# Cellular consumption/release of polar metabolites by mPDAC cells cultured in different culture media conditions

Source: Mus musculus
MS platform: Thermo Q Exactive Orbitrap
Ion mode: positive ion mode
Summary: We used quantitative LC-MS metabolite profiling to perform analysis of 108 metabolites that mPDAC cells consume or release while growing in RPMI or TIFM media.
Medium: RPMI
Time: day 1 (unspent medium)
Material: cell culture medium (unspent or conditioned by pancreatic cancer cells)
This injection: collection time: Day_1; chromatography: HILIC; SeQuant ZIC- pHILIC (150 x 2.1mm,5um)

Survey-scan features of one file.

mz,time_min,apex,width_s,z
188.492,11.73,5.2e4,8,-
131.082,11.73,5.2e4,79,-
437.022,11.73,4.9e4,18,-
753.975,11.73,4.7e4,6,-
216.330,11.73,4.7e4,7,-
284.198,11.73,4.6e4,40,-
337.156,11.75,4.7e5,18,-
260.114,11.75,7.9e4,18,-
404.866,11.75,7.8e4,10,-
257.162,11.75,7.4e4,19,-
662.497,11.75,6.5e4,19,-
342.203,11.75,6.4e4,25,-
212.150,11.75,6.4e4,51,-
192.272,11.75,5.3e4,22,-
253.192,11.75,4.9e4,20,-
159.619,11.75,4.7e4,33,-
586.864,11.75,4.6e4,17,-
365.167,11.75,4.5e4,7,-
211.765,11.75,4.5e4,18,-
337.200,11.77,2.8e5,19,-
262.908,11.77,1.7e5,49,-
159.559,11.77,1.3e5,14,-
518.128,11.77,1.3e5,17,-
159.617,11.77,6.1e4,11,-
168.776,11.77,4.8e4,22,-
79.115,11.77,4.4e4,17,-
138.059,11.79,2.2e5,41,-
331.155,11.79,7.4e4,7,-
662.519,11.79,6.5e4,6,-
647.460,11.79,5.4e4,6,-
638.245,11.81,6.9e4,7,-
337.224,11.83,7.2e4,12,-
323.157,11.85,6.5e5,14,1
301.164,11.85,1.9e5,12,-
138.055,11.85,1.2e5,10,-
335.116,11.85,5.5e4,7,-
233.125,11.87,5.8e5,14,1
337.115,11.87,1.1e5,8,-
300.109,11.89,2.8e5,13,1
608.239,11.89,9.7e4,13,-
159.563,11.89,7.4e4,24,-
157.081,11.91,2.1e5,64,-
427.096,11.93,9.7e4,13,-
249.120,11.93,5.1e4,24,-
142.123,11.93,4.8e4,76,-
142.948,11.95,2.9e5,71,-
203.151,11.95,9.5e4,18,-
212.106,11.95,6.4e4,21,-
138.067,11.95,4.9e4,70,-
211.178,11.97,3.4e5,18,-
388.159,11.97,8.4e4,8,-
183.975,11.99,1.3e5,74,-
220.926,11.99,1.1e5,57,-
380.895,11.99,6.5e4,57,-
261.953,11.99,4.9e4,39,-
216.688,12.01,2.4e5,24,-
482.844,12.01,4.5e4,23,-
104.067,12.03,5.9e4,18,-
287.137,12.05,1.4e5,11,-
130.107,12.05,1.2e5,68,-
104.074,12.07,6.2e4,38,-
137.083,12.07,5.9e4,56,-
281.169,12.07,4.6e4,11,-
300.180,12.09,1.5e5,12,-
202.125,12.09,8.0e4,15,-
442.148,12.11,4.0e5,15,1
295.094,12.11,9.0e4,11,1
112.087,12.11,8.3e4,145,-
242.908,12.11,4.7e4,54,-
337.236,12.11,4.5e4,12,-
402.877,12.13,6.1e4,35,-
315.199,12.17,2.4e5,12,-
464.130,12.17,6.9e4,17,-
212.085,12.19,6.7e4,18,-
164.930,12.21,1.9e5,60,-
181.140,12.21,4.4e4,30,-
294.155,12.23,4.5e4,34,-
331.149,12.25,5.2e4,25,-
157.074,12.25,4.4e4,38,-
300.133,12.27,2.0e5,18,-
212.106,12.27,7.4e4,8,-
322.911,12.27,5.5e4,38,-
122.082,12.27,4.9e4,51,-
106.046,12.27,4.3e4,48,-
499.226,12.29,2.7e5,16,1
318.143,12.29,8.3e4,13,-
400.888,12.31,8.7e4,38,-
195.117,12.35,7.0e4,15,-
310.170,12.37,5.4e5,25,1
291.156,12.37,1.3e5,24,-
273.145,12.37,9.2e4,27,-
86.060,12.39,1.9e5,92,-
405.201,12.39,4.6e4,52,-
377.146,12.42,4.9e5,13,-
164.129,12.42,2.5e5,25,-
225.124,12.42,7.2e4,52,-
317.118,12.42,6.7e4,11,-
633.227,12.44,5.6e5,13,1
372.191,12.44,1.5e5,15,-
632.224,12.44,1.1e5,12,-
